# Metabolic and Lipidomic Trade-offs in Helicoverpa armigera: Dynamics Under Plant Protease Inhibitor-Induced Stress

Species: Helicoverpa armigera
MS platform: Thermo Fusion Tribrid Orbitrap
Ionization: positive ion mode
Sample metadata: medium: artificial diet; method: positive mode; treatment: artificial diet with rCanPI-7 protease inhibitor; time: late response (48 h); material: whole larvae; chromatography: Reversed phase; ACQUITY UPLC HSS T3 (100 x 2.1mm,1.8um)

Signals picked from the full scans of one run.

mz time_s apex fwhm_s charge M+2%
534.448 266 2.1e6 14 1 6
311.256 279 7.2e6 27 1 2
279.230 279 2.7e6 14 1 2
293.245 279 1.8e6 14 1 2
524.368 288 2.0e7 20 1 5
315.251 288 1.7e7 14 1 2
337.233 288 7.1e6 13 1 2
259.189 288 2.1e6 14 1 -
695.388 294 2.2e6 15 1 9
674.459 297 1.2e7 15 1 10
654.328 297 9.2e6 13 1 8
679.414 297 7.5e6 16 1 11
659.283 297 2.0e6 13 1 7
637.301 297 2.0e6 13 1 8
428.370 299 4.6e6 18 1 4
546.350 299 4.0e6 24 1 5
427.300 303 5.7e6 13 1 3
550.383 303 3.1e6 17 1 6
601.367 314 5.6e6 13 1 7
596.412 316 4.7e6 15 1 9
313.272 323 1.8e6 35 1 -
428.407 332 5.7e6 13 1 4
353.264 338 6.4e6 11 1 2
379.279 338 3.3e6 16 1 3
532.396 345 1.7e7 13 1 7
437.339 345 1.2e7 13 1 5
455.349 345 1.1e7 13 1 5
560.427 345 1.4e6 9 1 8
537.351 350 8.4e6 17 1 55
523.372 354 4.6e7 13 1 6
545.428 354 2.7e6 12 1 7
423.359 356 6.0e7 13 1 5
441.370 356 2.0e7 13 1 6
405.349 356 1.3e7 13 1 5
518.417 356 7.1e6 13 1 6
501.390 356 4.6e6 13 1 6
546.448 356 2.4e6 26 1 -
273.219 356 1.8e6 13 1 -
483.380 356 1.7e6 13 1 7
624.479 358 1.3e6 37 - -
521.357 384 3.8e6 13 1 -
516.401 384 3.4e6 13 1 6
421.344 384 2.2e6 13 1 -
830.549 393 1.6e6 22 1 -
455.331 411 4.7e6 11 1 4
836.536 411 1.3e6 11 1 -
814.554 413 2.7e6 15 1 -
812.539 413 1.9e6 33 1 -
923.499 413 1.2e6 15 1 -
357.313 431 2.3e7 15 1 4
339.302 431 7.5e6 15 1 4
374.339 431 1.9e6 15 1 5
434.360 433 4.5e7 15 1 5
456.438 433 3.1e7 11 1 4
439.315 433 1.2e7 13 1 4
455.289 433 2.0e6 11 1 3
462.391 433 1.4e6 11 1 5
381.295 439 8.6e6 13 1 2
739.601 439 2.0e6 13 1 12
816.570 448 2.3e6 39 1 -
832.565 448 2.0e6 18 1 15
703.521 450 1.7e6 11 1 -
391.282 463 1.8e6 19 1 3
925.514 464 5.7e6 20 1 14
942.541 464 2.0e6 20 1 17
546.342 464 1.5e6 13 1 5
705.537 468 2.2e6 19 1 10
687.526 468 2.0e6 15 1 10
814.554 472 2.7e6 21 1 -
796.544 477 3.0e6 30 1 -
798.559 479 3.1e6 22 1 -
528.495 492 1.6e6 20 1 6
484.469 503 8.2e7 19 1 6
705.537 507 1.6e6 17 - -
615.456 509 3.2e6 11 1 -
610.500 509 2.3e6 17 1 -
575.463 509 1.3e6 17 1 6
745.518 509 1.2e6 9 1 13
632.390 511 2.3e6 13 1 9
617.472 511 2.0e6 9 1 6
790.554 511 1.6e6 13 1 11
681.537 511 1.5e6 28 1 12
703.519 511 1.4e6 7 1 -
615.364 511 1.3e6 13 1 10
668.542 513 1.5e6 22 1 9
675.672 514 1.0e7 9 1 11
934.634 516 3.0e7 9 1 21
338.339 516 9.2e6 13 1 2
939.589 516 6.5e6 9 1 21
816.570 516 3.6e6 15 1 13
360.321 516 1.4e6 9 - -
707.552 522 3.0e6 24 1 11
673.497 522 2.3e6 20 1 10
431.176 524 2.9e7 13 1 4
798.559 525 4.9e6 24 1 -
800.575 525 2.8e6 28 1 13
661.511 525 1.7e6 15 1 -
574.373 529 1.4e6 13 1 5
381.370 535 3.9e6 13 1 4
687.527 537 1.5e7 13 1 20
709.508 538 1.3e6 15 1 11
556.526 540 2.2e6 13 1 7
612.516 544 2.3e6 20 1 8
736.486 551 1.4e6 13 1 11
502.422 553 2.7e7 13 1 6
507.377 553 6.2e6 13 1 7
425.375 553 3.2e6 13 1 5
407.364 553 1.4e6 13 1 5
523.351 553 1.2e6 15 1 8
778.533 555 6.7e6 17 1 13
530.453 555 1.3e6 15 1 8
556.526 563 5.2e6 15 1 7
800.575 564 4.1e6 23 1 -
675.513 564 2.8e6 24 1 10
559.468 564 2.6e6 28 1 8
774.559 566 1.3e6 23 1 -
599.461 568 2.8e6 30 1 8
673.523 570 8.4e6 15 1 10
594.505 570 2.8e6 19 1 7
577.479 570 1.7e6 21 1 7
673.498 572 1.9e6 28 1 -
728.518 576 2.6e6 19 1 11
653.471 578 2.0e6 19 1 -
512.501 580 3.5e8 15 1 6
663.526 580 4.4e6 17 1 9
534.482 580 1.9e6 10 1 -
689.542 582 9.1e6 19 1 10
512.478 582 2.3e6 15 1 -
711.524 582 2.0e6 19 1 -
512.483 583 2.4e6 13 1 -
804.549 585 7.1e6 15 1 14
754.533 587 1.4e7 17 1 13
655.487 587 2.1e6 9 1 -
776.515 587 1.6e6 13 1 -
453.331 589 1.9e6 13 1 -
597.445 589 1.6e6 13 1 -
738.502 591 5.0e7 13 1 12
431.349 591 2.0e7 15 1 5
760.484 591 3.1e6 13 1 8
575.463 591 2.7e6 13 1 5
447.344 591 1.3e6 18 1 9
780.549 593 4.2e8 11 1 13
802.530 593 3.3e7 11 1 9
592.489 593 5.1e6 13 1 -
633.492 593 2.9e6 13 1 8
818.505 593 1.4e6 11 1 -
675.539 594 5.8e7 9 1 9
697.521 594 5.1e6 9 1 7
780.507 594 2.7e6 11 1 10
870.517 594 2.5e6 13 1 16
803.032 594 1.8e6 11 1 -
780.516 594 1.6e6 11 1 16
852.555 594 1.6e6 15 1 -
781.509 594 1.3e6 11 1 -
665.542 596 1.2e6 24 1 -
409.401 598 2.7e6 16 1 4
584.557 600 1.9e6 15 1 8
675.504 602 1.2e6 15 1 -
764.539 607 2.8e6 15 1 12
687.539 607 2.0e6 26 1 -
688.487 607 1.3e6 15 1 10
717.549 609 9.5e6 19 1 10
650.531 609 7.0e6 19 1 6
878.570 609 2.0e6 15 1 14
596.521 611 3.9e6 19 1 9
579.495 611 3.7e6 19 1 7
655.487 613 4.6e6 17 1 4
742.533 615 4.0e6 11 1 -
768.549 615 3.3e6 22 1 13
633.505 615 1.4e6 17 1 16
752.516 617 2.4e6 11 1 -
526.516 617 1.4e6 11 1 -
601.476 618 3.2e6 19 1 8
730.534 620 2.9e7 15 1 11
561.484 620 5.1e6 24 1 9
778.531 620 4.2e6 7 1 -
396.417 620 2.3e6 9 1 -
677.556 620 1.9e6 11 1 9
608.521 620 1.5e6 13 - -
756.553 622 1.1e8 24 1 11
762.501 622 7.6e6 9 1 -
659.510 622 5.2e6 14 1 10
626.532 622 2.1e6 11 1 -
736.486 622 2.0e6 12 1 -
802.592 622 1.7e6 15 - -
740.521 624 2.5e8 12 1 11
714.505 624 6.3e7 12 1 11
807.570 624 2.6e6 7 - -
689.559 626 8.5e6 17 1 -
202.078 626 1.6e6 5 - -
599.502 626 1.6e6 11 1 -
782.571 627 1.7e9 22 1 13
786.582 627 7.0e6 19 - -
789.101 627 2.0e6 14 - -
776.121 627 1.8e6 14 - -
584.560 627 1.5e6 11 - -
740.486 627 1.2e6 11 - -
783.555 629 5.4e6 15 - -
782.626 629 3.2e6 28 - -
1184.342 629 2.0e6 24 - -
